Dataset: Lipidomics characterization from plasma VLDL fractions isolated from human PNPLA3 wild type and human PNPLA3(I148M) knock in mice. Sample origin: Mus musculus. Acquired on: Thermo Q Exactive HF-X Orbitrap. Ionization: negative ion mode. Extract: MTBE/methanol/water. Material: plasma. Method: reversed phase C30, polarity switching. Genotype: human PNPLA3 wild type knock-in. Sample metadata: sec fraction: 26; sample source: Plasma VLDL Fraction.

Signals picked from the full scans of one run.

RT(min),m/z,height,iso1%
5.16,362.8760,7.9e4,-
5.16,239.9029,7.3e4,-
5.19,346.9973,7.4e4,-
5.22,249.0012,8.6e4,-
5.26,227.0281,6.8e4,-
5.28,504.8765,6.8e4,-
5.29,224.9065,1.0e5,-
5.29,304.9144,6.8e4,-
5.31,548.8834,7.1e4,-
5.31,248.8307,7.0e4,-
5.34,600.9190,6.8e4,-
5.38,248.9495,2.0e5,-
5.40,249.1175,7.9e4,-
5.44,294.9539,8.0e4,-
5.46,362.9415,7.6e4,-
5.52,248.9538,2.6e5,-
5.52,285.9091,6.9e4,-
5.62,210.8838,1.6e5,-
5.62,239.9029,7.1e4,-
5.64,249.0064,2.5e5,-
5.64,248.9445,2.5e5,-
5.64,248.9367,8.8e4,-
5.64,346.8599,7.2e4,-
5.70,224.9049,1.1e5,-
5.75,316.0961,6.6e4,-
5.77,272.0508,6.8e4,-
5.80,249.0013,1.9e5,-
5.80,242.1765,8.0e4,-
5.83,514.8940,8.3e4,-
5.84,248.7300,9.1e4,-
5.94,316.0963,9.1e4,-
5.95,248.9427,2.9e5,-
5.95,249.2143,7.6e4,-
5.95,548.8828,6.7e4,-
5.98,224.9082,1.0e5,-
6.05,690.7836,7.0e4,-
6.07,583.3814,7.4e4,-
6.10,212.9106,7.2e4,-
6.10,304.9143,6.8e4,-
6.12,582.3782,1.6e5,-
6.12,224.9093,7.3e4,-
6.17,452.9232,8.8e4,-
6.20,249.0143,1.2e5,-
6.23,248.9493,2.1e5,-
6.25,249.0038,2.5e5,-
6.25,590.8979,8.3e4,-
6.26,208.0725,8.1e4,-
6.26,494.8529,7.1e4,-
6.29,210.8837,1.8e5,-
6.29,235.9192,6.7e4,-
6.31,250.9805,7.3e4,-
6.32,248.8265,7.5e4,-
6.38,262.9897,8.1e4,-
6.41,242.1765,9.4e4,-
6.41,229.0507,7.1e4,-
6.44,248.9369,1.3e5,-
6.49,508.8934,9.4e4,-
6.49,600.9195,9.0e4,-
6.50,540.9240,1.8e5,-
6.50,568.8929,1.8e5,-
6.50,554.9392,9.5e4,-
6.50,311.1691,8.9e4,-
6.52,550.8804,2.0e5,-
6.52,588.8355,1.2e5,-
6.52,325.1845,8.4e4,-
6.52,609.8499,7.3e4,-
6.53,207.9309,3.2e5,-
6.53,502.9034,2.8e5,-
6.53,257.9396,1.8e5,-
6.53,210.8839,1.7e5,-
6.53,212.8817,1.2e5,-
6.53,844.9482,1.1e5,-
6.53,470.9130,8.6e4,-
6.53,480.9606,8.2e4,-
6.53,378.9324,7.9e4,-
6.53,589.9036,6.7e4,-
6.55,536.9293,2.6e5,-
6.55,536.8643,1.6e5,-
6.55,602.8537,1.5e5,-
6.55,548.9481,1.2e5,-
6.55,542.8532,1.1e5,-
6.55,248.7300,1.0e5,-
6.55,460.8920,9.2e4,-
6.55,504.8774,6.9e4,-
6.56,604.8518,2.9e5,28
6.56,552.8773,2.5e5,-
6.56,582.9090,2.0e5,-
6.56,484.9549,1.9e5,-
6.56,248.9494,1.8e5,-
6.56,534.9316,1.4e5,-
6.56,576.8824,1.1e5,-
6.56,584.8410,1.0e5,-
6.56,249.1189,9.2e4,-
6.56,626.8558,8.1e4,-
6.56,249.9640,7.6e4,-
6.56,692.7808,6.9e4,-
6.57,514.8938,1.1e5,-
6.57,353.9548,7.1e4,-
6.59,224.9082,1.1e5,-
6.59,548.8830,8.4e4,-
6.60,477.3052,1.5e5,-
6.62,636.8778,1.0e5,-
6.62,236.9296,9.9e4,-
6.62,262.9898,7.6e4,-
6.62,619.8701,6.8e4,-
6.62,201.0988,6.6e4,-
6.63,640.8101,1.9e5,-
6.63,458.8948,1.2e5,-
6.63,668.8421,1.1e5,-
6.65,554.8740,2.0e5,-
6.65,482.9579,1.6e5,-
6.65,632.8834,1.1e5,-
6.65,346.9974,8.8e4,-
6.66,263.9854,1.7e5,-
6.66,634.8813,1.3e5,-
6.66,586.8382,1.3e5,-
6.66,506.8721,1.1e5,-
6.66,256.9555,9.7e4,-
6.66,532.9315,9.3e4,-
6.66,598.9219,8.3e4,-
6.66,219.0984,8.0e4,-
6.68,518.9160,3.2e5,-
6.68,588.9004,3.1e5,22
6.68,574.8849,2.9e5,-
6.68,506.8969,2.6e5,-
6.68,520.9125,2.4e5,-
6.68,516.9188,2.4e5,32
6.68,538.9266,2.3e5,-
6.68,550.9453,1.8e5,-
6.68,616.8703,1.7e5,-
6.68,658.8199,1.5e5,-
6.68,610.8429,1.4e5,-
6.68,224.9055,1.3e5,-
6.68,466.9449,1.2e5,47
6.68,514.9217,1.2e5,-
6.68,688.7869,1.1e5,-
6.68,666.8455,1.0e5,-
6.68,587.9067,9.9e4,-
6.68,602.9158,9.2e4,-
6.68,354.3020,8.7e4,-
6.68,574.8191,7.2e4,-
6.68,505.9040,7.2e4,-
6.69,656.8231,2.6e5,-
6.69,468.9421,2.6e5,-
6.69,538.8611,2.5e5,-
6.69,470.9393,2.2e5,23
6.69,690.7838,1.2e5,-
6.69,607.8519,8.2e4,-
6.69,650.8315,7.6e4,-
6.69,590.8319,7.0e4,-
6.71,624.8588,2.1e5,-
6.71,642.8073,1.5e5,-
6.71,331.9732,1.3e5,-
6.71,670.8386,9.3e4,-
6.71,644.8043,9.0e4,-
6.71,472.9112,8.7e4,-
6.71,490.8587,7.6e4,-
6.72,552.9424,2.5e5,-
6.72,652.8289,1.9e5,-
6.72,585.9100,1.1e5,-
6.72,660.8164,7.8e4,-
6.74,472.9360,1.2e5,-
6.74,688.9586,9.3e4,-
6.74,492.8562,9.1e4,-
6.74,573.8912,8.6e4,-
6.75,838.9480,6.8e4,-
6.77,210.8839,1.6e5,-
6.77,311.1691,1.1e5,-
6.77,566.8930,6.6e4,-
6.78,500.9065,1.2e5,-
6.78,250.9805,9.3e4,-
6.78,434.9808,7.1e4,-
6.80,572.8220,8.0e4,-
6.80,236.9298,7.7e4,-
6.80,372.1275,6.6e4,-
6.83,248.9493,2.2e5,-
6.83,262.9896,1.1e5,-
6.84,480.9609,8.5e4,-
6.87,248.8306,9.5e4,-
6.88,229.0504,9.4e4,-
6.88,346.9973,7.5e4,-
6.90,249.9638,9.5e4,-
6.90,210.8838,9.4e4,-
6.90,235.9192,6.6e4,-
6.91,224.9040,1.3e5,-
6.91,294.9538,6.9e4,-
6.91,424.8888,6.9e4,-
6.93,534.8668,8.0e4,-
6.94,494.8529,7.3e4,-
6.94,201.0989,6.9e4,-
6.96,256.9554,8.2e4,-
6.97,626.8553,6.9e4,-
6.99,243.0605,8.1e4,-
6.99,644.8047,7.3e4,-
7.02,600.9196,7.5e4,-
7.03,735.5828,1.9e5,-
7.03,249.9639,8.4e4,-
7.03,585.9099,8.3e4,-
7.05,237.0756,8.4e4,-
7.06,596.3944,2.6e5,36
7.06,519.9194,7.6e4,-
7.08,249.1164,9.5e4,-
7.08,590.8320,7.4e4,-
7.12,250.9804,8.0e4,-
7.15,224.9029,1.0e5,-
7.15,250.1600,1.0e5,-
7.15,247.7951,8.9e4,-
7.16,522.9102,9.4e4,-
7.16,623.8649,7.8e4,-
7.16,359.1081,7.2e4,-
7.16,650.8324,7.1e4,-
7.18,556.8716,1.1e5,-
7.18,334.0264,7.6e4,-
7.19,486.9523,8.7e4,-
7.19,548.9483,8.0e4,-
7.21,690.7840,9.2e4,-
7.21,626.8551,7.1e4,-
7.22,249.9639,1.1e5,-
7.22,249.2150,9.5e4,-
7.22,743.5960,9.4e4,72
7.22,587.9066,6.7e4,-
7.24,581.3638,2.6e5,-
7.24,636.8781,8.7e4,-
7.24,384.9485,7.4e4,-
7.25,248.9374,2.2e5,-
7.25,540.8580,1.8e5,-
7.25,533.2925,1.6e5,-
7.25,224.9060,1.3e5,-
7.25,607.8521,8.1e4,-
7.27,248.8296,1.0e5,-
7.30,737.5819,7.3e4,-
7.31,582.8835,6.8e4,-
7.33,813.5995,3.2e5,-
7.33,554.9391,8.8e4,-
7.33,372.1140,6.7e4,-
7.34,249.0089,1.9e5,-
7.34,762.6024,1.3e5,-
7.36,638.8130,1.4e5,-
7.36,490.8590,7.3e4,-
7.37,248.7298,1.1e5,-
7.37,736.5862,9.4e4,-
7.37,575.8888,6.9e4,-
7.38,814.6025,1.9e5,-
7.38,715.6141,7.1e4,-
7.38,346.8600,6.9e4,-
7.41,299.0980,8.3e4,-
7.43,573.8915,7.8e4,-
7.43,470.9130,6.7e4,-
7.44,793.6299,1.4e5,43
7.44,456.8979,1.2e5,-
7.44,249.1186,1.1e5,-
7.46,666.8454,6.6e4,-
7.49,644.8049,9.2e4,-
7.49,311.1693,8.7e4,-
7.49,598.9225,7.7e4,-
7.49,534.8667,7.4e4,-
7.50,690.7839,9.3e4,-
7.50,572.8222,7.8e4,-
7.50,376.0679,6.9e4,-
7.52,256.9554,7.7e4,-
7.52,460.8922,7.1e4,-
7.53,548.9485,7.6e4,-
7.55,249.9635,8.0e4,-
7.56,747.6182,2.4e5,-
7.56,212.9106,2.0e5,-
7.56,210.8839,1.9e5,-
7.56,303.9139,1.2e5,-
7.56,219.0984,7.9e4,-
7.56,285.9093,7.3e4,-
7.58,737.5817,7.6e4,-
7.61,248.8295,1.1e5,-
7.61,600.9201,7.3e4,-
7.62,250.1600,1.0e5,-
7.62,247.7950,8.6e4,-
7.64,249.1200,8.8e4,-
7.64,250.9805,7.5e4,-
7.64,490.8585,6.6e4,-
7.65,248.9369,1.4e5,-
7.65,249.2138,7.8e4,-
7.66,584.8412,8.6e4,-
7.66,650.8332,8.0e4,-
7.66,353.9549,7.5e4,-
7.66,249.9637,6.6e4,-
7.68,467.3210,1.1e5,-
7.69,727.6494,7.9e4,-
7.71,224.9029,1.2e5,-
7.72,249.1176,8.6e4,-
7.72,245.9889,7.3e4,-
7.72,267.0680,6.8e4,-
7.74,243.0606,8.5e4,-
7.74,736.5860,8.3e4,-
7.75,636.8783,9.3e4,-
7.75,571.8936,6.9e4,-
7.77,692.7820,8.3e4,-
7.77,670.8387,7.2e4,-
7.83,248.9406,3.1e5,-
7.83,242.1765,8.5e4,-
7.83,253.1449,6.7e4,-
7.90,794.6337,6.6e4,-
7.96,224.9059,1.3e5,-
7.96,262.9897,9.6e4,-
8.00,362.8761,8.8e4,-
8.02,250.9805,7.4e4,-
8.03,472.9366,7.3e4,-
8.09,267.0680,8.4e4,-
8.11,249.9638,9.3e4,-
8.12,224.9012,7.9e4,-
8.14,346.9973,7.8e4,-
8.14,299.0979,7.5e4,-
8.15,244.1139,8.6e4,-
8.15,330.1119,8.5e4,-
8.15,367.1357,7.1e4,-
8.17,372.1274,7.5e4,-
8.20,688.9570,8.3e4,-
8.22,262.9896,7.6e4,-
8.22,235.9192,7.2e4,-
8.24,212.8818,7.8e4,-
8.24,736.5861,7.1e4,-
8.27,493.3368,3.2e5,36
8.27,249.2138,6.7e4,-
8.28,350.8675,2.7e5,-
8.28,562.8745,2.7e5,-
8.28,242.1765,8.1e4,-
8.34,249.9638,8.2e4,-
8.34,362.9417,7.5e4,-
8.36,472.9362,9.1e4,-
8.37,267.0680,7.1e4,-
8.39,210.8840,1.3e5,-
8.39,225.8970,9.5e4,-
8.39,219.0984,7.6e4,-
8.39,235.9192,7.2e4,-
8.39,586.8381,7.0e4,-
8.40,793.6298,1.1e5,-
8.40,343.1241,1.1e5,-
8.40,359.1082,1.0e5,-
8.40,534.9318,9.6e4,-
8.42,634.8809,8.7e4,-
8.42,576.8827,7.3e4,-
8.42,492.8559,6.7e4,-
8.42,367.1353,6.7e4,-
8.42,756.9452,6.6e4,-
8.43,294.9539,9.2e4,-
8.43,587.9057,6.9e4,-
8.45,249.9639,9.0e4,-
8.45,466.9447,6.9e4,-
8.46,456.8982,6.9e4,-
8.52,248.8958,2.3e5,-
8.52,248.8267,9.5e4,-
8.52,540.9239,6.8e4,-
8.53,248.9365,1.4e5,-
8.56,311.1692,7.5e4,-
8.59,219.0985,7.0e4,-
8.62,224.9033,1.3e5,-
8.62,325.1844,1.0e5,-
8.62,253.1447,7.0e4,-
8.62,299.0980,6.6e4,-
8.65,249.1176,1.0e5,-
8.65,586.8379,7.2e4,-
8.65,688.9579,6.8e4,-
8.67,248.9447,3.0e5,-
8.67,250.1602,1.0e5,-
8.67,247.7950,9.4e4,-
8.68,224.9071,1.1e5,-
8.68,242.1765,7.6e4,-
8.68,773.6426,6.7e4,-
8.70,638.8135,7.6e4,-
8.71,762.5362,3.1e5,53
8.74,248.9284,7.5e4,-
8.74,590.8976,6.8e4,-
8.77,248.9371,1.8e5,-
8.77,339.9045,8.9e4,-
8.80,458.8944,7.9e4,-
8.80,346.9974,7.5e4,-
8.80,534.9318,7.0e4,-
8.80,299.0978,6.9e4,-
8.80,384.9486,6.8e4,-
8.82,739.5255,1.2e5,-
8.82,280.0901,6.7e4,-
8.83,562.8748,2.4e5,-
8.83,233.9309,1.8e5,-
8.83,285.9092,8.8e4,-
8.83,362.9415,7.7e4,-
8.86,249.1177,1.1e5,-
8.86,267.0679,8.0e4,-
8.86,486.9523,7.3e4,-
8.89,424.8887,6.7e4,-
8.90,624.4252,9.9e4,-
8.92,248.9410,3.1e5,-
8.92,262.9895,8.9e4,-
8.93,208.0726,9.9e4,-
8.95,249.0093,1.7e5,-
8.95,301.5264,7.2e4,-
8.96,350.8675,2.7e5,-
8.96,236.9298,9.7e4,-
8.98,249.0018,3.1e5,-
8.98,219.0984,7.5e4,-
8.98,576.8821,6.6e4,-
8.99,294.9539,9.1e4,-
8.99,253.1449,8.3e4,-
8.99,582.8819,6.6e4,-
